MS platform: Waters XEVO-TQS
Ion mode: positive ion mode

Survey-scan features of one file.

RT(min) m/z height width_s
6.15 108.629 2.0e6 26
6.17 111.957 2.3e6 15
6.17 109.717 2.1e6 63
6.18 154.776 2.5e6 11
6.18 179.098 2.2e6 48
6.20 55.760 2.6e6 32
6.20 142.679 2.5e6 27
6.20 126.038 1.9e6 5
6.22 83.603 2.7e6 7
6.22 123.798 2.7e6 17
6.22 83.283 2.3e6 29
6.22 84.883 2.1e6 33
6.23 164.953 2.1e6 54
6.25 164.505 3.0e6 6
6.25 164.889 2.1e6 39
6.25 108.693 2.0e6 24
6.27 123.094 2.2e6 17
6.28 108.501 2.6e6 9
6.28 125.910 1.9e6 36
6.30 142.999 3.4e6 5
6.30 152.600 3.2e6 30
6.30 125.334 2.8e6 14
6.30 155.224 2.0e6 15
6.32 110.549 3.7e6 9
6.32 139.031 2.5e6 9
6.32 111.381 2.1e6 47
6.32 123.222 2.0e6 7
6.32 111.573 1.9e6 17
6.33 124.950 4.8e6 57
6.33 124.630 3.4e6 27
6.33 84.243 3.0e6 28
6.35 143.191 2.2e6 62
6.35 155.096 2.0e6 24
6.38 82.067 2.8e6 7
6.38 148.696 2.0e6 15
6.38 144.984 1.9e6 7
6.40 152.536 2.7e6 26
6.40 183.963 2.6e6 5
6.40 165.081 2.3e6 6
6.40 155.160 2.0e6 32
